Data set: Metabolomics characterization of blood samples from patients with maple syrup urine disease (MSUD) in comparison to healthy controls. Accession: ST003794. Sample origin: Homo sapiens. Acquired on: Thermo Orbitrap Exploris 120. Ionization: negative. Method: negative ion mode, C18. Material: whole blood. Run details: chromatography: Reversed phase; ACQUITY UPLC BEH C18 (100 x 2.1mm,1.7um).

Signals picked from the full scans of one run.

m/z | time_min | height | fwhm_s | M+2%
271.9652 | 3.29 | 3.1e5 | 6 | -
160.9347 | 3.29 | 6.1e5 | 12 | -
301.0803 | 3.29 | 5.6e5 | 4 | -
281.9939 | 3.29 | 4.6e5 | 8 | -
272.1615 | 3.29 | 3.1e5 | 4 | -
90.9873 | 3.30 | 6.5e5 | 4 | -
124.8902 | 3.30 | 3.1e5 | 13 | -
303.9812 | 3.30 | 2.5e6 | 13 | 26
181.0499 | 3.30 | 1.4e6 | 4 | -
330.1668 | 3.30 | 8.1e5 | 3 | -
292.9572 | 3.30 | 3.6e5 | 13 | -
361.8742 | 3.30 | 3.3e5 | 10 | -
261.0879 | 3.30 | 1.3e6 | 4 | -
302.9860 | 3.30 | 6.3e5 | 14 | -
333.0913 | 3.30 | 4.2e5 | 3 | -
90.9994 | 3.30 | 3.2e5 | 12 | -
359.1392 | 3.31 | 4.8e5 | 4 | -
99.9247 | 3.31 | 3.4e5 | 29 | -
362.1387 | 3.31 | 3.3e5 | 4 | -
278.1144 | 3.31 | 5.3e5 | 5 | -
198.0275 | 3.31 | 1.4e6 | 3 | -
112.9845 | 3.32 | 2.8e6 | 2 | -
332.0587 | 3.32 | 1.6e6 | 2 | -
158.0814 | 3.32 | 9.1e5 | 6 | -
295.9494 | 3.32 | 8.2e5 | 16 | -
387.1882 | 3.32 | 8.0e5 | 5 | -
334.0557 | 3.32 | 5.6e5 | 3 | -
369.9712 | 3.32 | 4.9e5 | 13 | -
393.1409 | 3.32 | 4.7e5 | 3 | -
134.0462 | 3.32 | 5.8e5 | 4 | -
342.0871 | 3.32 | 3.7e5 | 3 | -
291.9554 | 3.33 | 1.9e6 | 16 | -
380.0001 | 3.33 | 3.1e5 | 9 | -
293.9525 | 3.34 | 2.1e6 | 16 | -
293.1143 | 3.34 | 3.1e5 | 3 | -
80.9738 | 3.35 | 1.7e6 | 2 | -
263.1345 | 3.35 | 6.5e5 | 12 | -
392.1487 | 3.35 | 5.9e5 | 3 | -
92.9269 | 3.35 | 2.0e6 | 8 | -
261.1374 | 3.36 | 2.0e6 | 13 | -
